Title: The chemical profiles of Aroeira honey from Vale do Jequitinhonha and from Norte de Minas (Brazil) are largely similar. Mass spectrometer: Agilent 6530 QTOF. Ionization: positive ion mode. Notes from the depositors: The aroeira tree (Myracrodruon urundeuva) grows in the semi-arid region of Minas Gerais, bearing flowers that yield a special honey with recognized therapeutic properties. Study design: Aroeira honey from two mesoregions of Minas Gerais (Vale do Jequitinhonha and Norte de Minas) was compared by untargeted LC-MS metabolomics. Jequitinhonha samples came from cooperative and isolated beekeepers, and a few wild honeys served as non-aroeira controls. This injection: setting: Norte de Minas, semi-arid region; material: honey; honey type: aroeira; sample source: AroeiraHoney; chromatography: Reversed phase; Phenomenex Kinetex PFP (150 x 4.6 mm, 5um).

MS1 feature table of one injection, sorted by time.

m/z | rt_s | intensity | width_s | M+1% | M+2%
361.127 | 578 | 1.7e3 | 4 | - | -
360.135 | 578 | 1.4e3 | 6 | - | -
249.110 | 578 | 1.2e3 | 8 | - | -
143.073 | 578 | 1.2e3 | 4 | - | -
139.073 | 578 | 1.0e3 | 6 | - | -
458.201 | 578 | 2.4e3 | 13 | - | -
349.100 | 578 | 1.8e3 | 16 | - | -
105.033 | 578 | 1.0e3 | 9 | - | -
307.117 | 579 | 1.8e3 | 5 | - | -
149.060 | 579 | 1.7e3 | 4 | - | -
166.087 | 579 | 1.6e3 | 5 | - | -
345.150 | 579 | 1.6e3 | 5 | - | -
214.180 | 579 | 1.5e3 | 4 | - | -
116.930 | 579 | 1.3e3 | 9 | - | -
273.097 | 579 | 1.3e3 | 11 | - | -
329.167 | 579 | 1.2e3 | 3 | - | -
527.394 | 579 | 1.0e3 | 4 | - | -
158.097 | 579 | 1.6e3 | 8 | - | -
293.103 | 579 | 1.6e3 | 5 | - | -
161.066 | 579 | 1.5e3 | 7 | - | -
149.096 | 579 | 1.1e3 | 11 | - | -
302.137 | 580 | 4.5e3 | 10 | - | -
276.182 | 580 | 1.5e3 | 6 | - | -
425.190 | 580 | 1.1e3 | 3 | - | -
334.222 | 580 | 3.8e3 | 4 | - | -
243.941 | 580 | 1.0e3 | 10 | - | -
267.114 | 581 | 4.5e3 | 9 | - | -
195.066 | 581 | 3.2e3 | 5 | - | -
137.096 | 581 | 1.7e3 | 4 | - | -
245.127 | 581 | 1.6e3 | 3 | - | -
349.180 | 581 | 1.2e3 | 7 | - | -
283.160 | 581 | 1.1e3 | 3 | - | -
389.178 | 582 | 1.7e3 | 5 | - | -
441.802 | 582 | 1.4e3 | 30 | - | -
268.118 | 583 | 1.2e3 | 4 | - | -
211.134 | 583 | 1.2e3 | 4 | - | -
263.119 | 583 | 1.1e3 | 8 | - | -
367.129 | 584 | 2.1e3 | 8 | - | -
128.143 | 584 | 1.1e3 | 15 | - | -
170.994 | 584 | 1.1e3 | 2 | - | -
121.029 | 584 | 3.1e3 | 8 | - | -
279.160 | 585 | 2.1e3 | 14 | 30 | -
271.087 | 585 | 2.0e3 | 5 | - | -
297.241 | 585 | 1.9e3 | 22 | - | -
123.081 | 585 | 1.3e3 | 6 | - | -
109.070 | 585 | 1.1e3 | 4 | - | -
349.138 | 585 | 1.4e3 | 17 | - | -
186.150 | 585 | 1.2e3 | 9 | - | -
382.147 | 585 | 1.0e3 | 10 | - | -
345.152 | 586 | 2.1e3 | 4 | - | -
315.155 | 586 | 1.7e3 | 14 | 32 | -
161.060 | 586 | 1.5e3 | 7 | - | -
335.099 | 586 | 1.4e3 | 13 | - | -
547.200 | 586 | 1.0e3 | 11 | - | -
209.115 | 586 | 3.1e3 | 5 | - | -
141.958 | 586 | 1.3e3 | 77 | - | -
123.045 | 586 | 1.2e3 | 6 | - | -
329.117 | 586 | 1.2e3 | 7 | - | -
305.144 | 586 | 1.1e3 | 2 | - | -
253.104 | 587 | 3.7e3 | 4 | - | -
533.222 | 587 | 1.5e3 | 4 | - | -
109.064 | 587 | 1.1e3 | 5 | - | -
303.140 | 587 | 2.1e3 | 8 | - | -
171.055 | 587 | 2.0e3 | 4 | - | -
265.023 | 587 | 1.6e3 | 18 | - | -
407.181 | 587 | 1.1e3 | 5 | - | -
323.108 | 587 | 1.1e3 | 8 | - | -
104.108 | 587 | 9.9e2 | 19 | - | -
160.078 | 588 | 1.1e3 | 7 | - | -
188.069 | 588 | 1.1e3 | 3 | - | -
265.098 | 588 | 1.0e3 | 8 | - | -
331.129 | 588 | 4.1e3 | 16 | 26 | -
311.112 | 588 | 3.7e3 | 5 | 33 | -
415.255 | 588 | 3.1e3 | 4 | 28 | -
432.281 | 588 | 2.9e3 | 4 | - | -
118.916 | 588 | 2.3e3 | 4 | - | -
123.099 | 588 | 2.2e3 | 22 | - | -
167.068 | 588 | 1.2e3 | 19 | - | -
367.078 | 589 | 4.1e3 | 5 | 14 | -
195.092 | 589 | 4.1e3 | 4 | - | -
127.074 | 589 | 1.4e3 | 6 | - | -
201.121 | 589 | 1.2e3 | 5 | - | -
216.979 | 589 | 1.2e3 | 10 | - | -
261.123 | 589 | 1.1e3 | 5 | - | -
309.160 | 589 | 2.3e3 | 4 | - | -
127.038 | 589 | 1.6e3 | 35 | - | -
137.964 | 589 | 1.2e3 | 14 | - | -
133.064 | 589 | 1.1e3 | 7 | - | -
289.127 | 589 | 1.1e3 | 3 | - | -
152.903 | 589 | 1.1e3 | 6 | - | -
229.097 | 590 | 2.4e3 | 3 | - | -
225.103 | 590 | 1.7e3 | 5 | - | -
293.101 | 590 | 1.6e3 | 6 | - | -
121.101 | 590 | 1.0e3 | 7 | - | -
213.101 | 591 | 1.6e3 | 4 | - | -
128.108 | 591 | 1.1e3 | 8 | - | -
100.932 | 591 | 2.1e3 | 9 | - | -
128.071 | 592 | 3.4e3 | 4 | - | -
123.046 | 592 | 1.1e3 | 9 | - | -
308.111 | 592 | 1.1e3 | 6 | - | -
